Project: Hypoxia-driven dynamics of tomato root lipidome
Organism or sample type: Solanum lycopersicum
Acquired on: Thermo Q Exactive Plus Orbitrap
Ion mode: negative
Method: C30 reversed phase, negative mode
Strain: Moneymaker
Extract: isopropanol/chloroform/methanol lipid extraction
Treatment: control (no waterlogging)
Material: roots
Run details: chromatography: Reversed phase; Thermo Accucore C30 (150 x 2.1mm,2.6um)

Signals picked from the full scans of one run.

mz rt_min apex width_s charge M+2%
180.9722 21.92 9.3e4 50 - -
239.0594 21.92 7.2e4 7 - -
101.6335 21.92 6.2e4 7 - -
113.0237 21.95 1.7e5 14 - -
113.0226 21.98 2.0e5 5 - -
117.9349 22.00 2.5e5 3 - -
290.8656 22.02 7.2e4 22 - -
112.9906 22.08 5.5e4 30 - -
112.9447 22.08 1.6e5 11 - -
145.0494 22.10 2.5e5 119 - -
113.9248 22.10 2.1e5 4 - -
138.0184 22.10 1.5e5 53 - -
114.9884 22.10 1.2e5 19 - -
895.6669 22.10 8.8e4 10 1 24
826.6328 22.10 7.5e4 11 1 -
127.0386 22.10 5.8e4 7 - -
843.6351 22.10 5.8e4 6 1 16
112.9455 22.13 1.7e5 9 - -
585.5252 22.14 1.5e5 11 1 -
117.9349 22.15 3.7e5 9 - -
762.6231 22.16 6.7e4 7 1 18
694.6356 22.17 2.2e5 8 1 12
117.9349 22.18 5.0e5 3 - -
112.9807 22.18 2.1e5 5 - -
143.0338 22.18 7.1e4 519 - -
434.3720 22.18 5.6e4 13 - -
222.8777 22.19 3.9e5 20 - -
113.9248 22.19 3.1e5 5 - -
133.9223 22.19 2.6e5 17 - -
220.8769 22.19 2.3e5 20 - -
216.8790 22.19 2.2e5 10 - -
271.0160 22.19 2.1e5 10 1 -
219.8781 22.19 2.1e5 20 - -
112.9803 22.19 2.1e5 11 - -
160.9173 22.19 1.6e5 15 - -
103.0386 22.19 1.4e5 23 - -
221.8783 22.19 1.3e5 22 - -
197.9624 22.19 1.3e5 20 - -
218.8774 22.19 1.2e5 23 - -
160.9782 22.19 8.7e4 14 - -
930.7251 22.19 8.6e4 8 1 17
160.8916 22.19 8.0e4 7 - -
118.9351 22.19 7.6e4 13 - -
159.8928 22.19 7.1e4 17 - -
336.8555 22.19 6.8e4 16 - -
187.8879 22.19 6.5e4 21 - -
188.8871 22.19 6.4e4 20 - -
127.0386 22.19 5.9e4 9 - -
317.0057 22.19 5.7e4 10 - -
134.8934 22.22 2.3e5 16 - -
258.9007 22.22 1.9e5 16 - -
130.9277 22.22 1.1e5 7 - -
146.9206 22.22 9.7e4 9 - -
136.8904 22.22 7.6e4 16 - -
200.8581 22.22 6.3e4 16 - -
334.8546 22.22 5.5e4 9 - -
113.0233 22.23 2.0e5 6 - -
156.8937 22.23 7.0e4 23 - -
184.8889 22.23 6.7e4 19 - -
117.9272 22.25 4.7e5 16 1 5
156.9799 22.25 3.8e5 17 - -
838.6304 22.25 2.9e5 7 1 15
792.6334 22.25 2.9e5 6 1 12
142.9278 22.25 2.6e5 16 - -
118.9228 22.25 2.4e5 16 - -
160.9727 22.25 2.2e5 18 - -
114.9326 22.25 2.0e5 15 - -
101.9323 22.25 1.8e5 17 1 -
213.9101 22.25 1.5e5 17 - -
131.9143 22.25 1.5e5 15 - -
224.8798 22.25 1.4e5 20 - -
190.8875 22.25 9.5e4 23 - -
294.9502 22.25 9.5e4 11 - -
210.9158 22.25 8.5e4 14 - -
134.9205 22.25 7.2e4 16 - -
146.9265 22.25 6.2e4 12 - -
100.9447 22.25 5.7e4 13 - -
724.6462 22.26 4.6e5 5 1 13
121.0281 22.26 1.7e5 60 - -
112.9457 22.27 1.4e5 6 - -
228.9053 22.29 1.1e5 25 - -
158.9772 22.36 5.6e4 10 - -
121.0281 22.39 9.1e4 2 - -
883.6669 22.43 2.2e5 10 1 21
898.6993 22.43 7.5e4 9 - -
112.9802 22.47 9.4e4 16 - -
116.9194 22.58 3.1e5 4 - -
637.5566 22.58 1.5e5 11 - -
112.9801 22.58 1.3e5 7 - -
113.0240 22.60 1.0e5 3 - -
712.6463 22.61 2.4e5 8 1 12
780.6336 22.61 1.3e5 6 1 14
638.5601 22.62 7.0e4 11 1 -
113.0228 22.64 1.9e5 5 - -
134.8933 22.67 2.8e5 5 - -
112.9801 22.67 2.1e5 11 - -
117.9177 22.67 1.8e5 9 - -
147.9200 22.67 1.0e5 29 - -
113.9248 22.69 2.7e5 7 - -
134.9205 22.69 6.8e4 8 - -
117.9349 22.70 4.8e5 7 - -
112.9874 22.71 1.3e5 28 - -
726.6528 22.71 1.3e5 8 1 -
112.9446 22.72 1.5e5 3 - -
838.6232 22.73 2.4e5 8 1 23
113.0239 22.73 1.8e5 4 - -
112.9453 22.75 1.8e5 4 - -
100.9245 22.75 1.8e5 14 - -
114.9884 22.75 1.3e5 33 - -
173.9253 22.75 6.8e4 24 - -
677.5512 22.75 6.2e4 6 1 -
142.9278 22.80 2.7e5 13 - -
113.9248 22.83 3.3e5 10 - -
160.9173 22.83 2.0e5 25 - -
433.3686 22.83 1.6e5 28 - -
294.9502 22.83 1.3e5 17 - -
136.8904 22.83 1.1e5 23 - -
236.9298 22.83 6.9e4 25 - -
845.6510 22.83 6.6e4 10 1 -
233.9302 22.83 5.8e4 25 - -
186.8871 22.83 5.7e4 19 - -
129.0544 22.85 1.0e5 799 - -
220.8769 22.86 2.9e5 21 - -
213.9100 22.86 1.8e5 24 - -
214.9087 22.86 5.5e4 23 - -
222.8777 22.88 4.7e5 21 - -
156.9799 22.88 4.1e5 26 - -
142.9278 22.88 3.8e5 9 - -
149.9357 22.88 3.8e5 113 - -
189.9203 22.88 3.7e5 25 - -
216.8790 22.88 2.5e5 21 - -
101.9323 22.88 2.3e5 23 - -
221.8783 22.88 1.8e5 20 - -
231.9313 22.88 1.7e5 30 - -
197.9624 22.88 1.7e5 25 - -
145.9300 22.88 1.6e5 25 - -
131.9143 22.88 1.5e5 25 1 -
130.9277 22.88 1.4e5 24 - -
162.8923 22.88 1.3e5 21 1 17
103.0386 22.88 1.3e5 41 - -
190.8875 22.88 1.2e5 21 - -
210.9158 22.88 1.1e5 23 - -
200.8581 22.88 1.1e5 19 - -
180.9722 22.88 1.0e5 24 - -
118.9351 22.88 9.3e4 22 - -
187.8879 22.88 9.2e4 21 - -
112.9894 22.88 8.3e4 31 - -
134.9205 22.88 8.1e4 18 - -
333.8559 22.88 6.8e4 21 - -
161.8929 22.88 6.4e4 21 - -
204.9397 22.88 6.2e4 24 - -
257.9084 22.88 5.8e4 24 - -
299.9190 22.88 5.7e4 25 - -
118.9228 22.90 3.5e5 10 - -
134.8934 22.90 3.5e5 14 - -
133.9223 22.90 3.1e5 24 1 -
258.9006 22.90 2.9e5 20 - -
219.8781 22.90 2.8e5 21 - -
114.9327 22.90 2.2e5 24 - -
112.9803 22.90 1.9e5 27 - -
224.8798 22.90 1.8e5 23 - -
218.8773 22.90 1.7e5 21 - -
121.0281 22.90 1.7e5 39 - -
112.9806 22.90 1.6e5 21 - -
156.8937 22.90 1.0e5 21 - -
188.8870 22.90 9.4e4 21 - -
290.8656 22.90 9.0e4 21 - -
336.8555 22.90 8.4e4 21 - -
259.9005 22.90 7.8e4 18 - -
184.8889 22.90 7.4e4 23 - -
317.0057 22.90 7.1e4 25 - -
334.8545 22.90 6.6e4 19 - -
330.8568 22.90 6.1e4 14 - -
288.8648 22.90 5.8e4 22 - -
101.9226 22.90 5.6e4 23 - -
112.9457 22.91 1.8e5 11 - -
814.6330 22.91 1.0e5 8 1 15
158.9897 22.91 9.5e4 30 - -
160.8916 22.91 9.2e4 23 - -
280.8982 22.91 6.6e4 16 - -
822.6442 22.94 2.0e5 8 1 13
868.6341 22.94 8.4e4 10 1 -
754.6566 22.95 2.0e5 9 1 -
248.9602 22.98 4.9e5 26 - -
271.0160 22.98 2.4e5 26 - -
928.7014 22.98 1.8e5 9 1 17
113.0233 23.03 2.1e5 6 - -
103.0386 23.03 1.0e5 2 - -
599.5409 23.03 8.7e4 14 - -
116.9194 23.12 7.1e4 5 - -
121.0281 23.13 1.0e5 2 - -
146.9223 23.15 1.3e5 40 - -
840.6471 23.15 9.4e4 16 - -
113.9875 23.18 2.6e5 2 - -
983.7319 23.20 8.5e4 8 1 24
113.9875 23.22 3.4e5 2 - -
991.7452 23.23 6.0e4 9 1 24
113.0228 23.25 1.3e5 9 - -
158.9898 23.25 6.3e4 12 - -
113.9248 23.27 1.4e5 4 - -
